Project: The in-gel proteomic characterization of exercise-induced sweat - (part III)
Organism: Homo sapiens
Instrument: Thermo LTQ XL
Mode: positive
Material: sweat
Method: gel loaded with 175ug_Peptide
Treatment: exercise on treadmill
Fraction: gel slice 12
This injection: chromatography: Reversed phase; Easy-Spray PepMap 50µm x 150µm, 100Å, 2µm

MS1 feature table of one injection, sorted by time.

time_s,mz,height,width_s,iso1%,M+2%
1002,630.783,3.5e3,19,-,-
1002,469.889,3.5e3,15,-,-
1009,586.877,3.5e3,13,-,-
1011,772.769,4.2e3,13,-,-
1012,356.894,2.2e3,15,-,-
1013,436.891,4.4e3,32,-,-
1013,400.861,3.6e3,12,-,-
1014,542.811,3.5e3,11,-,-
1014,352.898,3.4e3,37,-,-
1016,446.826,3.9e3,17,-,-
1016,634.804,3.4e3,17,-,-
1016,477.280,2.8e3,8,-,-
1016,801.781,2.3e3,11,-,-
1018,781.826,2.7e3,11,-,-
1020,822.721,2.4e3,13,-,-
1023,884.765,3.5e3,25,-,-
1026,724.814,5.1e3,11,-,-
1028,432.896,3.2e3,19,-,-
1030,841.801,3.5e3,17,-,-
1030,468.912,3.4e3,29,-,-
1030,556.888,3.1e3,20,-,-
1034,735.364,4.5e3,66,-,-
1034,469.889,3.4e3,129,-,-
1036,403.852,3.1e3,29,-,-
1036,560.812,2.5e3,16,-,-
1036,539.288,2.2e3,15,-,-
1037,603.826,4.8e3,17,-,-
1037,859.805,2.9e3,17,-,-
1039,484.853,3.7e3,35,-,-
1039,458.819,3.6e3,11,-,-
1044,682.875,2.6e3,12,-,-
1045,822.396,3.4e3,37,-,-
1047,860.789,3.5e3,28,-,-
1048,519.301,3.0e3,24,-,-
1050,604.219,3.2e3,22,-,-
1051,625.784,5.6e3,43,-,-
1051,436.891,3.5e3,42,-,-
1053,724.813,3.9e3,14,-,-
1053,655.804,3.5e3,18,-,-
1053,569.824,3.1e3,22,-,-
1053,535.850,2.5e3,14,-,-
1055,722.776,4.4e3,14,-,-
1056,848.794,3.8e3,14,-,-
1057,361.026,4.0e3,39,-,-
1057,468.911,3.7e3,33,-,-
1059,614.810,4.1e3,14,-,-
1059,580.253,3.0e3,9,-,-
1059,425.959,2.4e3,20,-,-
1061,510.822,4.2e3,111,-,-
1063,644.759,3.2e3,13,-,-
1064,357.067,3.9e3,166,-,-
1064,374.854,2.4e3,19,-,-
1064,452.881,2.3e3,13,-,-
1065,581.277,3.4e3,11,-,-
1065,537.301,2.6e3,30,-,-
1067,1158.001,3.9e3,35,-,-
1068,438.250,3.4e3,12,-,-
1068,442.846,2.8e3,22,-,-
1072,630.783,3.9e3,45,-,-
1072,556.887,3.3e3,22,-,-
1072,464.889,3.2e3,19,-,-
1072,484.877,3.1e3,14,-,-
1072,381.867,2.3e3,21,-,-
1073,706.841,2.9e3,14,-,-
1073,745.747,2.3e3,8,-,-
1075,1158.501,4.8e3,21,-,-
1077,550.770,2.7e3,17,-,-
1077,478.263,2.5e3,13,-,-
1078,673.287,4.8e3,70,-,-
1078,602.234,2.4e3,8,-,-
1079,598.869,4.6e3,33,-,-
1079,754.808,2.5e3,12,-,-
1080,581.277,3.8e3,16,-,-
1080,655.805,2.6e3,21,-,-
1082,521.868,1.9e3,16,-,-
1084,535.849,3.3e3,36,-,-
1084,677.264,2.9e3,27,-,-
1084,370.883,2.5e3,63,-,-
1084,484.877,2.4e3,14,-,-
1084,722.850,2.1e3,18,-,-
1085,575.259,4.8e3,49,-,-
1085,842.778,3.6e3,11,-,-
1085,639.833,3.5e3,34,-,-
1085,385.220,3.0e3,13,-,-
1086,520.286,4.5e3,126,-,-
1086,705.226,4.3e3,20,-,-
1088,438.250,3.5e3,19,-,-
1088,569.824,3.0e3,37,-,-
1090,517.337,4.8e3,73,-,-
1090,402.246,2.5e3,11,-,-
1093,361.026,3.3e3,76,-,-
1096,682.862,3.0e3,31,-,-
1096,366.932,3.0e3,20,-,-
1098,695.269,3.3e3,82,-,-
1098,492.811,3.2e3,18,-,-
1099,430.088,2.6e3,13,-,-
1101,509.217,6.0e3,145,-,-
1101,571.250,2.7e3,7,-,-
1102,539.288,4.0e3,100,-,-
1102,577.899,3.8e3,102,-,-
1102,494.849,3.6e3,66,-,-
1104,360.915,5.6e3,342,-,-
1104,605.227,4.8e3,54,-,-
1104,381.211,4.4e3,115,-,-
1104,519.302,3.7e3,75,-,-
1106,580.254,4.4e3,41,-,-
1106,1521.932,4.0e3,21,-,-
1106,735.363,3.0e3,12,-,-
1107,627.209,5.7e3,121,-,-
1107,570.253,5.2e3,88,-,-
1107,442.908,4.5e3,12,-,-
1107,578.883,3.3e3,17,-,-
1107,484.852,2.2e3,12,-,-
1107,503.108,2.1e3,11,-,-
1109,690.256,2.8e3,16,-,-
1112,554.281,5.3e3,31,-,-
1112,581.276,3.7e3,26,-,-
1114,710.779,2.0e3,15,-,-
1115,586.876,2.6e3,31,-,-
1116,550.770,2.6e3,27,-,-
1118,645.849,3.0e3,36,-,-
1119,394.904,2.0e3,5,-,-
1120,393.298,2.0e3,21,-,-
1121,819.211,3.2e3,25,-,-
1121,534.798,2.1e3,10,-,-
1123,705.227,3.2e3,30,-,-
1123,439.867,3.0e3,43,-,-
1124,498.828,2.9e3,33,-,-
1124,368.845,2.2e3,15,-,-
1124,413.267,1.7e3,20,-,-
1126,537.300,4.8e3,26,-,-
1126,436.891,3.7e3,23,-,-
1126,712.819,2.4e3,13,-,-
1126,825.228,2.3e3,12,-,-
1128,884.395,2.1e3,11,-,-
1130,356.070,4.7e3,50,-,-
1130,571.249,3.1e3,17,-,-
1130,360.029,5.6e3,11,-,-
1130,1219.534,4.6e3,20,-,-
1132,835.183,5.7e3,29,-,-
1132,796.333,3.6e3,64,-,-
1132,468.911,2.5e3,11,-,-
1132,724.813,1.9e3,12,-,-
1134,405.210,2.9e3,18,-,-
1134,826.805,2.9e3,22,-,-
1134,392.909,1.9e3,17,-,-
1134,358.877,1.9e3,15,-,-
1136,655.283,3.3e3,143,-,-
1136,578.883,3.0e3,24,-,-
1136,493.889,2.0e3,15,-,-
1136,568.243,1.9e3,26,-,-
1138,432.896,2.3e3,13,-,-
1140,586.877,2.0e3,9,-,-
1141,630.783,2.9e3,24,-,-
1141,402.246,2.8e3,102,-,-
1141,748.789,2.2e3,10,-,-
1142,796.359,4.6e3,26,-,-
1142,832.823,3.0e3,14,-,-
1144,667.270,5.7e3,66,-,-
1144,356.893,1.8e3,17,-,-
1145,690.256,3.1e3,12,-,-
1145,598.869,3.0e3,64,-,-
1146,544.894,2.8e3,23,-,-
1146,571.249,2.6e3,22,-,-
1146,366.140,2.0e3,17,-,-
1146,653.282,1.9e3,16,-,-
1150,509.875,2.8e3,34,-,-
1151,1198.555,2.7e3,41,-,-
1151,724.812,1.8e3,20,-,-
1152,1158.502,2.8e3,13,-,-
1152,419.995,2.2e3,11,-,-
1154,482.856,4.6e3,91,-,-
1154,385.220,2.6e3,40,-,-
1154,639.832,2.3e3,11,-,-
1154,1521.948,2.2e3,24,-,-
1155,1197.551,3.8e3,60,-,-
1155,374.904,1.7e3,19,-,-
1158,635.277,2.4e3,11,-,-
1158,468.911,2.3e3,32,-,-
1162,421.004,2.6e3,55,-,-
1164,413.267,2.8e3,20,-,-
1164,618.830,2.8e3,40,-,-
1164,637.778,2.7e3,24,-,-
1164,498.828,2.0e3,24,-,-
1165,462.231,4.2e3,100,-,-
1165,1219.533,2.0e3,25,-,-
1165,419.995,2.0e3,16,-,-
1165,611.855,1.9e3,16,-,-
1168,439.867,2.2e3,18,-,-
1168,503.108,1.8e3,31,-,-
1170,373.900,2.6e3,63,-,-
1177,494.849,3.5e3,49,-,-
1177,493.889,3.1e3,24,-,-
1177,361.026,2.6e3,12,-,-
1178,366.140,3.0e3,11,-,-
1179,1521.956,2.9e3,20,-,-
1179,492.810,2.0e3,9,-,-
1181,871.359,2.3e3,21,-,-
1181,510.822,2.2e3,22,-,-
1181,653.281,2.1e3,14,-,-
